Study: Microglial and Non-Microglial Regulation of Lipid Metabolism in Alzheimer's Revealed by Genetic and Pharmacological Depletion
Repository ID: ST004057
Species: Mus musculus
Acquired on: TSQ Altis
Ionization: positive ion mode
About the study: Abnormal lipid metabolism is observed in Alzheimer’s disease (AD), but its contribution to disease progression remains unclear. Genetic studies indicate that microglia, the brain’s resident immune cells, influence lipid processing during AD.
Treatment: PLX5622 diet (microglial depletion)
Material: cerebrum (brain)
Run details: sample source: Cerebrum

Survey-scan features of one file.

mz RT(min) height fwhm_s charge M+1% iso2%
935.0 0.19 2.3e5 13 - - -
653.9 0.19 2.2e5 9 - - -
617.9 0.19 2.1e5 12 - - -
619.9 0.19 1.6e5 6 - - -
607.7 0.19 1.6e5 11 - - -
988.0 0.20 2.8e5 8 - - -
997.0 0.20 2.3e5 12 - - -
644.8 0.20 2.1e5 6 - - -
714.8 0.20 1.9e5 14 - - -
899.1 0.21 3.7e5 30 - - -
720.9 0.21 3.2e5 9 - - -
912.3 0.21 2.7e5 6 1 91 -
921.0 0.21 2.5e5 9 - - -
864.2 0.21 2.5e5 6 - - -
610.1 0.21 2.0e5 14 - - -
685.1 0.21 1.8e5 6 - - -
727.1 0.23 3.0e5 7 - - -
979.5 0.23 2.4e5 14 - - -
618.7 0.23 2.1e5 6 - - -
645.3 0.24 5.3e5 5 - - -
966.8 0.24 2.7e5 6 - - -
991.1 0.24 2.5e5 16 - - -
602.7 0.24 2.0e5 22 - - -
751.2 0.25 4.1e5 7 - - -
719.5 0.25 4.0e5 6 - - -
869.5 0.25 3.4e5 14 - - -
861.9 0.25 2.7e5 12 - - -
881.2 0.25 2.6e5 25 - - -
608.9 0.25 2.4e5 4 - - -
630.8 0.25 1.9e5 6 - - -
636.0 0.25 1.8e5 14 - - -
941.9 0.25 1.5e5 3 - - -
924.6 0.27 2.7e5 33 - - -
891.7 0.27 2.7e5 19 - - -
890.9 0.27 2.6e5 18 - - -
691.8 0.27 2.1e5 13 - - -
667.7 0.27 2.0e5 23 - - -
602.0 0.27 2.0e5 26 - - -
927.4 0.28 2.2e5 22 - - -
918.4 0.29 3.7e5 15 - - -
745.2 0.29 3.4e5 13 - - -
993.0 0.29 2.8e5 44 - - -
924.2 0.29 2.2e5 20 - - -
951.9 0.29 2.0e5 10 - - -
866.6 0.31 3.8e5 14 - - -
991.8 0.31 2.5e5 19 - - -
978.7 0.31 2.2e5 4 - - -
685.6 0.31 1.9e5 10 - - -
648.1 0.31 1.7e5 6 - - -
625.9 0.31 1.5e5 12 - - -
612.7 0.31 1.4e5 11 - - -
888.4 0.32 2.7e5 34 - - -
916.6 0.32 2.7e5 18 - - -
864.1 0.32 2.4e5 12 - - -
611.8 0.32 1.0e5 7 - - -
942.5 0.33 2.7e5 11 - - -
880.1 0.33 2.5e5 9 - - -
930.5 0.33 2.5e5 19 - - -
872.3 0.33 2.2e5 11 - - -
924.9 0.33 1.8e5 6 - - -
898.6 0.35 3.8e5 39 - - -
878.6 0.35 2.7e5 38 - - -
973.8 0.35 2.6e5 22 - - -
875.9 0.35 2.5e5 16 - - -
947.6 0.35 2.4e5 26 1 92 -
972.3 0.35 2.3e5 40 - - -
964.8 0.35 2.3e5 7 - - -
952.5 0.35 2.2e5 34 - - -
857.1 0.36 3.6e5 5 - - -
856.4 0.36 3.1e5 5 - - -
719.4 0.36 3.0e5 47 1 74 -
718.5 0.36 2.8e5 14 - - -
953.4 0.36 2.4e5 23 - - -
962.3 0.36 2.3e5 23 - - -
861.2 0.36 2.2e5 14 - - -
859.8 0.36 2.0e5 6 - - -
905.8 0.36 1.8e5 12 - - -
622.8 0.36 9.9e4 6 - - -
754.2 0.37 1.6e6 10 - - -
716.3 0.37 3.7e5 15 - - -
865.7 0.37 3.0e5 22 - - -
896.9 0.37 3.0e5 25 - - -
605.5 0.37 2.6e5 18 - - -
895.1 0.37 2.5e5 5 - - -
986.0 0.37 2.3e5 30 - - -
949.7 0.37 2.3e5 30 - - -
665.5 0.37 1.7e5 6 - - -
658.3 0.37 1.7e5 6 - - -
879.1 0.37 1.4e5 6 - - -
914.3 0.39 3.1e5 3 - - -
965.7 0.39 2.8e5 16 - - -
907.6 0.39 2.6e5 38 - - -
882.8 0.39 2.4e5 11 - - -
959.4 0.39 2.1e5 18 - - -
607.0 0.39 2.0e5 6 - - -
921.1 0.39 1.9e5 5 - - -
744.8 0.40 3.2e5 5 - - -
890.3 0.40 2.2e5 27 - - -
702.9 0.40 2.2e5 14 - - -
659.8 0.40 2.0e5 18 - - -
928.2 0.41 3.0e5 9 - - -
935.5 0.41 2.9e5 12 - - -
668.6 0.41 2.0e5 21 - - -
607.4 0.43 2.5e5 5 - - -
608.7 0.43 1.7e5 10 - - -
627.6 0.43 1.5e5 3 - - -
644.6 0.43 1.4e5 10 - - -
858.2 0.44 3.0e5 21 - - -
989.9 0.44 2.5e5 19 - - -
946.9 0.45 2.4e5 25 - - -
954.5 0.45 2.4e5 36 - - -
937.2 0.45 2.0e5 4 - - -
748.9 0.47 6.1e5 16 - - -
869.7 0.47 5.6e5 4 - - -
914.6 0.47 3.4e5 6 - - -
712.0 0.47 3.2e5 5 - - -
986.5 0.47 2.6e5 16 - - -
881.6 0.47 2.5e5 10 - - -
661.0 0.47 2.2e5 14 - - -
646.8 0.47 2.0e5 10 - - -
895.5 0.48 3.4e5 18 - - -
621.1 0.48 3.3e5 7 - - -
990.7 0.48 2.6e5 27 - - -
859.2 0.48 2.5e5 12 1 82 -
948.4 0.48 2.3e5 38 - - -
678.8 0.48 1.9e5 14 - - -
641.2 0.48 1.9e5 55 - - -
642.2 0.48 1.4e5 13 - - -
621.6 0.49 3.2e5 2 - - -
917.0 0.49 2.9e5 10 - - -
973.3 0.49 2.7e5 34 - - -
677.6 0.49 2.5e5 13 - - -
989.2 0.49 2.3e5 13 - - -
901.1 0.49 2.2e5 5 - - -
629.9 0.49 1.7e5 18 - - -
866.8 0.51 2.9e5 14 - - -
869.3 0.51 2.1e5 6 - - -
685.0 0.51 1.9e5 14 - - -
606.3 0.51 1.7e5 13 - - -
614.9 0.51 1.5e5 6 - - -
967.3 0.52 2.7e5 17 - - -
926.1 0.52 2.6e5 6 - - -
971.9 0.52 2.5e5 8 - - -
688.9 0.52 2.4e5 6 - - -
639.7 0.52 2.1e5 14 - - -
888.8 0.52 2.1e5 6 - - -
945.1 0.52 2.0e5 8 - - -
667.0 0.52 1.8e5 7 - - -
625.7 0.52 1.6e5 5 - - -
969.2 0.53 2.7e5 36 - - -
645.3 0.53 2.7e5 14 - - -
851.4 0.53 2.6e5 12 - - -
893.0 0.53 2.6e5 8 - - -
918.1 0.53 2.5e5 8 - - -
892.1 0.53 2.2e5 17 - - -
687.7 0.55 3.0e5 15 - - -
895.8 0.55 2.9e5 6 - - -
896.5 0.55 2.7e5 6 - - -
979.2 0.55 2.2e5 14 - - -
630.5 0.55 2.0e5 22 - - -
870.2 0.56 2.7e5 5 - - -
659.6 0.56 2.3e5 17 - - -
987.0 0.56 2.1e5 7 - - -
618.9 0.56 2.0e5 14 - - -
827.9 0.57 3.1e5 10 - - -
925.6 0.57 2.8e5 10 - - -
994.1 0.57 2.6e5 26 - - -
999.5 0.57 2.3e5 22 - - -
921.0 0.57 2.0e5 11 - - -
668.8 0.57 2.0e5 15 - - -
622.9 0.57 1.9e5 4 - - -
628.0 0.57 1.4e5 14 - - -
971.2 0.59 4.2e5 10 - - -
823.1 0.59 4.2e5 7 - - -
721.3 0.59 3.0e5 19 - - -
634.7 0.59 2.9e5 16 1 61 -
950.3 0.59 2.8e5 16 - - -
932.8 0.59 2.5e5 26 - - -
911.7 0.59 2.4e5 29 - - -
633.4 0.59 2.4e5 11 - - -
993.5 0.59 2.4e5 35 - - -
966.1 0.59 2.3e5 10 - - -
654.8 0.59 2.3e5 9 - - -
651.1 0.59 2.2e5 10 - - -
943.8 0.59 2.2e5 4 - - -
935.9 0.59 2.1e5 19 - - -
748.6 0.60 7.1e5 6 - - -
733.6 0.60 5.9e5 10 - - -
950.6 0.60 3.7e5 10 - - -
690.3 0.60 3.0e5 32 - - -
886.5 0.60 2.8e5 8 - - -
997.1 0.60 2.6e5 28 - - -
649.3 0.60 2.3e5 8 - - -
922.7 0.60 2.3e5 21 - - -
604.7 0.60 1.8e5 18 - - -
660.4 0.60 1.6e5 21 - - -
650.3 0.60 1.6e5 18 - - -
730.8 0.61 4.0e5 6 - - -
955.4 0.61 2.7e5 32 - - -
915.4 0.61 2.6e5 6 - - -
